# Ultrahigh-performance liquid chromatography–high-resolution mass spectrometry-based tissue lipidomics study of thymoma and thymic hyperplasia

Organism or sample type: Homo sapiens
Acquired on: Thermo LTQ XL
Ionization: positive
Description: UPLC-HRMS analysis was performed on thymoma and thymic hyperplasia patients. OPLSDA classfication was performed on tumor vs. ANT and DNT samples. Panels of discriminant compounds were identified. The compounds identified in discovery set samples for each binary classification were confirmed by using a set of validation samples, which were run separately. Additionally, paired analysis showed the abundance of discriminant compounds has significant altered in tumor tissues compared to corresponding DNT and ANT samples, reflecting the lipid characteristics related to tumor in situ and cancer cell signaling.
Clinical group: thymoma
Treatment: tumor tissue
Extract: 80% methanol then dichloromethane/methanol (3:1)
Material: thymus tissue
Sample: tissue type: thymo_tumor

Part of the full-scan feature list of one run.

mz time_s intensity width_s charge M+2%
118.085 11 8.0e4 17 - -
145.169 20 4.5e4 7 - -
384.347 27 6.6e4 5 1 -
725.400 28 1.0e5 3 - -
527.155 30 3.7e4 6 - -
196.808 30 2.6e4 4 - -
274.881 31 9.0e4 5 - -
150.112 31 5.1e4 6 - -
198.861 31 3.1e4 5 - -
437.240 31 1.3e4 4 - -
349.182 32 1.1e5 4 - -
138.906 32 1.0e5 5 - -
148.935 32 9.3e4 4 - -
148.003 32 8.3e4 6 - -
286.906 32 7.2e4 4 3 -
393.207 32 6.2e4 4 1 -
354.893 32 5.5e4 5 - -
488.869 32 5.2e4 4 - -
140.903 32 5.1e4 5 - -
218.919 32 4.6e4 6 - -
196.865 32 3.5e4 5 - -
566.885 32 3.2e4 4 - -
420.882 32 3.2e4 6 - -
437.233 32 3.1e4 4 - -
410.854 32 3.1e4 4 - -
498.897 32 2.4e4 5 - -
470.808 32 2.1e4 4 - -
206.893 32 2.0e4 4 - -
481.258 32 1.9e4 4 - -
305.959 32 1.8e4 5 - -
556.856 32 1.6e4 4 - -
368.870 33 1.1e5 5 - -
169.985 33 9.3e4 6 - -
232.896 33 8.7e4 5 - -
300.883 33 8.6e4 6 - -
229.154 33 8.5e4 6 - -
446.885 33 7.8e4 5 - -
217.104 33 7.7e4 4 - -
171.027 33 7.6e4 4 - -
212.118 33 7.3e4 4 - -
136.047 33 6.5e4 5 - -
188.128 33 5.7e4 6 - -
283.741 33 5.7e4 15 - -
276.877 33 5.1e4 4 - -
152.021 33 4.4e4 4 - -
290.854 33 4.2e4 5 - -
198.691 33 4.0e4 4 - -
504.842 33 3.7e4 4 - -
191.039 33 3.7e4 6 - -
370.867 33 3.4e4 5 - -
140.067 33 2.7e4 5 - -
203.149 33 2.7e4 6 - -
292.851 33 2.5e4 4 - -
291.069 33 2.5e4 6 - -
133.071 33 2.3e4 7 - -
388.252 33 2.2e4 6 - -
300.201 33 2.1e4 6 - -
302.880 33 2.1e4 6 - -
269.088 33 2.0e4 6 - -
640.817 33 1.9e4 3 - -
164.909 33 1.8e4 5 - -
207.149 33 1.8e4 5 - -
436.857 33 1.8e4 4 - -
176.065 33 1.7e4 5 - -
342.867 33 1.4e4 4 - -
222.868 33 1.4e4 4 - -
572.829 33 1.3e4 4 - -
256.175 33 1.0e4 9 - -
520.329 33 1.0e4 6 - -
154.058 34 8.6e4 6 - -
306.263 34 8.1e4 4 - -
133.096 34 6.8e4 6 - -
196.811 34 6.7e4 8 - -
112.895 34 6.3e4 5 - -
378.898 34 6.2e4 4 - -
365.155 34 5.6e4 5 - -
241.154 34 5.1e4 6 - -
176.936 34 4.6e4 4 - -
344.227 34 4.3e4 5 - -
453.207 34 4.2e4 5 - -
409.181 34 4.0e4 5 - -
277.104 34 3.7e4 5 - -
123.971 34 3.4e4 7 - -
326.886 34 3.3e4 5 - -
234.893 34 3.2e4 4 - -
293.160 34 3.0e4 6 - -
384.844 34 2.7e4 4 - -
192.024 34 2.6e4 6 - -
429.144 34 2.5e4 5 - -
288.252 34 2.2e4 7 - -
541.259 34 2.2e4 4 - -
198.148 34 2.1e4 4 - -
114.892 34 2.0e4 4 - -
497.232 34 1.8e4 4 - -
247.144 34 1.6e4 6 - -
194.115 34 1.6e4 4 - -
196.892 34 1.5e4 15 - -
394.872 34 1.5e4 4 - -
196.732 34 1.4e4 14 - -
210.049 34 1.4e4 6 - -
342.130 34 1.2e4 8 - -
327.014 34 1.2e4 4 - -
327.998 34 1.1e4 4 - -
400.232 34 1.1e4 5 - -
602.234 34 1.1e4 7 - -
206.127 34 8.8e3 6 - -
500.236 35 8.0e4 4 - -
182.081 35 7.9e4 7 - -
105.041 35 7.0e4 5 - -
334.294 35 6.1e4 5 - -
172.133 35 4.1e4 9 - -
321.130 35 4.1e4 6 - -
566.269 35 3.8e4 10 - -
332.219 35 3.6e4 6 - -
334.234 35 3.2e4 6 - -
143.048 35 3.0e4 7 - -
552.291 35 2.9e4 5 - -
186.148 35 2.5e4 5 - -
198.696 35 2.4e4 15 - -
588.251 35 2.4e4 7 - -
572.257 35 2.0e4 5 - -
316.857 35 1.8e4 6 - -
258.899 35 1.7e4 4 - -
250.191 35 1.7e4 4 - -
154.072 35 1.6e4 4 - -
135.002 35 1.5e4 8 - -
184.094 35 1.2e4 5 - -
150.931 35 1.1e4 6 - -
188.175 36 1.1e5 7 - -
795.331 36 8.4e4 4 1 -
175.119 36 8.3e4 15 - -
120.065 36 6.6e4 9 - -
583.277 36 6.1e4 5 1 -
790.376 36 6.1e4 4 - -
190.911 36 5.3e4 5 - -
106.049 36 4.3e4 9 - -
548.259 36 3.7e4 7 - -
528.268 36 2.8e4 4 - -
544.359 36 2.4e4 6 - -
576.314 36 2.2e4 11 - -
502.240 36 1.8e4 4 - -
564.254 36 1.7e4 5 - -
197.101 36 1.7e4 8 - -
130.049 36 1.7e4 16 - -
504.256 36 1.5e4 5 - -
314.099 36 1.5e4 10 - -
823.362 36 1.0e5 5 1 -
550.274 36 2.9e4 7 - -
527.291 36 2.9e4 6 - -
438.203 36 2.3e4 7 - -
205.097 36 2.1e4 6 - -
556.261 36 2.0e4 11 - -
308.221 36 1.9e4 6 - -
598.259 36 1.8e4 10 - -
540.303 37 3.6e4 5 - -
228.195 37 3.2e4 4 - -
432.277 37 2.9e4 9 - -
122.924 37 2.5e4 7 - -
530.271 37 2.2e4 7 - -
564.265 37 2.0e4 9 - -
582.264 37 1.9e4 9 - -
350.208 37 1.4e4 12 - -
1142.267 37 1.2e4 14 - -
274.294 38 1.0e5 8 1 -
274.254 38 1.0e5 7 - -
818.406 38 9.4e4 5 1 -
754.483 38 8.9e4 4 1 -
274.305 38 6.9e4 9 1 -
428.332 38 5.4e4 5 - -
356.255 38 3.6e4 6 - -
433.226 38 3.6e4 6 - -
770.456 38 3.4e4 3 - -
429.155 38 3.0e4 12 - -
546.303 38 2.6e4 7 - -
297.258 38 2.5e4 4 - -
133.060 38 2.3e4 10 - -
532.264 38 2.2e4 10 - -
198.686 38 1.8e4 30 - -
198.703 38 1.2e4 15 - -
732.501 39 9.4e4 5 1 -
406.351 39 7.7e4 6 1 -
196.812 39 7.2e4 6 - -
540.267 39 5.9e4 8 - -
273.493 39 5.3e4 8 - -
433.251 39 4.2e4 6 - -
542.290 39 4.1e4 4 1 -
312.253 39 3.9e4 11 - -
319.310 39 2.5e4 5 - -
965.596 39 2.4e4 10 - -
617.983 39 2.4e4 9 - -
391.352 39 2.3e4 6 - -
558.280 39 2.2e4 12 - -
108.060 39 2.2e4 6 - -
562.312 39 1.3e4 7 - -
190.738 39 1.2e4 4 - -
516.269 40 7.9e4 8 1 -
198.692 40 5.0e4 15 - -
198.694 40 3.9e4 10 - -
616.416 40 3.5e4 7 - -
794.765 40 3.2e4 15 - -
